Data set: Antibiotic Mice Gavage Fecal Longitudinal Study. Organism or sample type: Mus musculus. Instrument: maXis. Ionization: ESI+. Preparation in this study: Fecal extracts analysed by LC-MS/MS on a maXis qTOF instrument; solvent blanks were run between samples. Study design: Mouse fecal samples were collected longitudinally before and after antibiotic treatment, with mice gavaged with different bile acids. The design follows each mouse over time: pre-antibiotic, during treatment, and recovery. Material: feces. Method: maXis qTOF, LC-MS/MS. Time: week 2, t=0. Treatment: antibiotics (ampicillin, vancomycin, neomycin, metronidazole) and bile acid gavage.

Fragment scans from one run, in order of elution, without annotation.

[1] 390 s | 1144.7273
[104.1075, 7]|[151.0714, 5]|[184.0706, 12]|[367.3384, 5]|[387.2804, 6]|[520.3389, 100]|[521.3435, 43]|[523.3250, 6]|[647.3917, 4]|[648.3826, 5]|[1074.6031, 5]|[1107.5677, 5]

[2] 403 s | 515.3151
[104.1075, 50]|[105.1134, 3]|[146.9806, 5]|[313.2748, 11]|[459.2484, 100]

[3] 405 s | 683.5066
[162.9078, 2]|[177.1498, 1]|[196.1241, 3]|[214.1337, 2]|[296.1473, 1]|[339.2823, 2]|[393.2648, 2]|[417.3503, 2]|[421.3051, 1]|[508.2636, 1]|[567.3150, 2]|[622.0125, 1]|[681.4919, 2]|[683.5092, 100]

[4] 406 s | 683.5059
[96.0433, 1]|[101.0218, 1]|[151.0828, 1]|[173.1314, 1]|[183.1427, 1]|[184.0469, 1]|[196.1470, 1]|[205.1393, 1]|[258.1403, 1]|[280.2328, 1]|[312.2776, 1]|[410.3350, 1]|[599.0092, 1]|[683.5062, 100]

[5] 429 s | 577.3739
[137.0588, 100]|[138.0651, 10]|[161.0603, 39]|[163.0758, 15]|[177.0907, 50]|[178.0971, 8]|[191.1073, 26]|[202.0616, 7]|[203.0681, 25]|[234.0841, 8]|[259.0614, 8]|[277.0698, 17]|[278.0801, 7]|[466.3436, 9]

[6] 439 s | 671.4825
[95.0899, 4]|[105.0711, 4]|[149.1321, 5]|[163.1152, 5]|[175.0704, 4]|[191.1078, 5]|[317.2029, 7]|[319.2208, 100]|[320.2224, 25]|[321.2364, 9]|[375.2462, 47]|[376.2492, 7]|[377.2611, 6]|[381.3163, 5]

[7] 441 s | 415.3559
[123.0771, 5]|[135.0814, 4]|[151.0760, 100]|[152.0774, 5]|[165.0925, 3]|[177.0894, 12]|[191.1077, 27]|[205.1206, 5]

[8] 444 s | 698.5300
[306.2765, 4]|[346.2707, 100]|[347.2177, 25]|[347.2739, 26]|[349.2297, 6]|[375.2493, 33]|[376.2553, 8]

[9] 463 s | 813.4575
[83.0862, 6]|[208.0704, 6]|[245.2211, 7]|[263.2336, 7]|[313.0964, 6]|[337.2723, 19]|[338.2747, 9]|[377.2644, 100]|[378.2690, 16]|[409.2122, 6]|[413.1697, 14]|[427.1502, 6]|[459.3399, 6]|[675.4224, 5]

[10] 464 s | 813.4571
[97.1077, 6]|[151.1476, 6]|[157.1066, 6]|[264.2446, 6]|[290.0213, 6]|[337.2710, 20]|[338.2779, 21]|[377.2678, 100]|[378.2671, 15]|[413.1744, 12]|[418.3448, 6]|[459.3449, 7]|[461.3267, 7]|[462.2102, 6]

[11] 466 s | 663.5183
[195.1178, 3]|[199.1213, 3]|[236.9995, 3]|[273.0540, 3]|[309.2010, 4]|[309.2401, 55]|[310.2406, 5]|[311.2512, 5]|[377.2629, 100]|[378.2741, 39]|[379.2654, 5]|[661.2560, 4]|[661.4155, 5]

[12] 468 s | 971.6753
[87.0449, 5]|[135.0051, 4]|[199.0202, 100]|[277.2156, 7]|[315.2513, 5]|[377.2608, 56]|[378.2669, 15]|[441.3706, 6]|[459.3777, 11]|[616.9947, 5]|[617.3261, 6]|[617.4006, 54]|[618.3997, 19]|[619.4142, 5]

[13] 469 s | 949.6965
[141.0186, 12]|[165.1653, 7]|[245.2260, 26]|[246.8425, 9]|[263.2365, 23]|[301.3022, 7]|[337.2738, 22]|[375.2506, 11]|[383.3678, 100]|[384.3318, 8]|[384.3726, 52]|[401.3780, 9]|[559.3989, 8]|[581.0744, 7]

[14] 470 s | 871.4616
[162.9072, 12]|[175.1024, 4]|[337.2656, 4]|[377.2629, 100]|[378.2638, 18]|[379.2709, 6]|[517.1845, 3]|[517.2834, 7]|[577.3077, 3]|[581.1647, 4]|[815.6224, 4]

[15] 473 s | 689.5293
[225.0433, 3]|[331.2231, 5]|[332.2326, 4]|[335.2590, 19]|[336.2578, 4]|[337.1453, 3]|[377.2657, 100]|[378.2715, 26]|[379.2643, 3]|[687.4536, 4]

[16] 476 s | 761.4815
[136.0595, 4]|[184.0708, 10]|[187.0566, 3]|[257.9234, 4]|[299.2168, 3]|[345.1990, 4]|[407.2209, 4]|[575.3992, 3]|[664.4227, 7]|[761.4838, 100]

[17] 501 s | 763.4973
[89.0599, 5]|[116.0733, 6]|[180.1035, 5]|[184.0714, 10]|[213.1292, 6]|[379.2855, 10]|[398.2005, 6]|[403.2693, 5]|[405.2834, 9]|[410.3428, 6]|[473.3772, 7]|[666.4475, 6]|[667.4406, 6]|[763.4984, 100]

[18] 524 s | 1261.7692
[186.0699, 11]|[204.0868, 18]|[365.8924, 6]|[366.1387, 100]|[367.1372, 21]|[368.1561, 7]|[647.4748, 4]

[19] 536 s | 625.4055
[289.9423, 3]|[331.9618, 3]|[351.9538, 4]|[395.9665, 4]|[413.9755, 5]|[475.9912, 7]|[477.9915, 5]|[478.9977, 3]|[540.0097, 17]|[541.0199, 3]|[558.0170, 6]|[602.0251, 4]|[622.0309, 100]|[623.0334, 29]

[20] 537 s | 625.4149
[455.9813, 4]|[456.9778, 4]|[475.9905, 4]|[477.9810, 10]|[540.0084, 16]|[541.0126, 6]|[558.0275, 5]|[621.9631, 9]|[622.0302, 100]|[623.0287, 43]

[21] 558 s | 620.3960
[125.9934, 11]|[181.1207, 12]|[289.9372, 11]|[292.9193, 9]|[351.9588, 10]|[353.9571, 9]|[393.9685, 30]|[413.9707, 14]|[415.9810, 9]|[475.9876, 11]|[477.9823, 28]|[540.0049, 100]|[541.0104, 9]|[558.0161, 20]

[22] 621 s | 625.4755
[331.9628, 4]|[375.9750, 4]|[413.9846, 4]|[415.9655, 6]|[455.9895, 5]|[456.9834, 4]|[476.0003, 8]|[477.9806, 8]|[540.0024, 18]|[558.0116, 10]|[621.8965, 4]|[622.0271, 100]|[623.0370, 38]|[625.4811, 6]

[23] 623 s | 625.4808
[131.0836, 4]|[297.1700, 5]|[393.9707, 8]|[395.9561, 6]|[415.9735, 8]|[455.9830, 11]|[475.9952, 13]|[477.9895, 6]|[539.9948, 16]|[540.9969, 8]|[621.9212, 6]|[621.9501, 7]|[622.0295, 100]|[623.0364, 27]

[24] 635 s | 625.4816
[289.9428, 5]|[351.9619, 5]|[415.9759, 7]|[416.9578, 5]|[455.9852, 14]|[477.9924, 12]|[539.9990, 27]|[541.0111, 8]|[558.0068, 7]|[621.9159, 6]|[622.0266, 100]|[622.9772, 8]|[623.0389, 26]|[625.4861, 5]

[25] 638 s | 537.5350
[162.0522, 7]|[191.1389, 6]|[281.2973, 14]|[282.2765, 100]|[283.2752, 10]|[299.3145, 15]|[300.3107, 7]|[344.9862, 5]|[354.8173, 7]

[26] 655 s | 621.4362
[117.0932, 56]|[157.1046, 45]|[175.1354, 100]|[176.0623, 64]|[218.9058, 45]|[390.2155, 50]|[505.0738, 48]|[540.0139, 56]|[558.0312, 50]|[573.4752, 45]

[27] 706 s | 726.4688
[685.4348, 100]|[686.4399, 51]|[687.4374, 14]|[688.4448, 4]

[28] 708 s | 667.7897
[117.0910, 20]|[186.1244, 29]|[215.1441, 22]|[233.1730, 15]|[302.2083, 13]|[313.1973, 12]|[371.2413, 12]|[389.2502, 34]|[409.2672, 17]|[438.2903, 13]|[447.2954, 34]|[563.3764, 14]|[621.4171, 22]|[667.7866, 100]

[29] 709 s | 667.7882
[157.1182, 11]|[186.1239, 20]|[215.1462, 9]|[244.1639, 8]|[273.1850, 17]|[331.2142, 10]|[380.2453, 12]|[389.2490, 15]|[409.2581, 8]|[447.2914, 17]|[505.3392, 16]|[563.3768, 12]|[621.4241, 10]|[667.7874, 100]

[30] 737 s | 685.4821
[175.1300, 47]|[186.1220, 100]|[215.1433, 44]|[273.1876, 47]|[351.2239, 50]|[380.2426, 48]|[389.2498, 50]|[409.2696, 62]|[438.2916, 48]|[438.7904, 50]|[505.3363, 44]|[563.3774, 57]|[621.4114, 55]|[679.4578, 62]

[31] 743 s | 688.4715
[157.1215, 22]|[186.1237, 32]|[215.1477, 30]|[233.1753, 30]|[286.8504, 23]|[389.2486, 30]|[409.2656, 23]|[438.2897, 28]|[447.2868, 31]|[467.3053, 21]|[621.4258, 35]|[679.4604, 35]|[685.4372, 33]|[686.8096, 100]

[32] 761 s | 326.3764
[85.1054, 4]|[184.2003, 4]|[186.2199, 100]|[187.2227, 10]|[326.3748, 72]

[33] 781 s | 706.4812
[157.1195, 5]|[175.1317, 5]|[186.1249, 10]|[215.1449, 6]|[244.1668, 6]|[247.8269, 7]|[302.2014, 6]|[409.2656, 7]|[409.7630, 6]|[438.2869, 6]|[447.2957, 6]|[621.4199, 6]|[679.4592, 6]|[706.4813, 100]

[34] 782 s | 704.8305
[186.1239, 100]|[215.1444, 87]|[244.1642, 51]|[247.8264, 64]|[267.1783, 46]|[273.1884, 30]|[351.2214, 54]|[380.2495, 29]|[438.2866, 48]|[467.3074, 43]|[496.3305, 61]|[505.3440, 45]|[554.3699, 30]|[621.4161, 37]
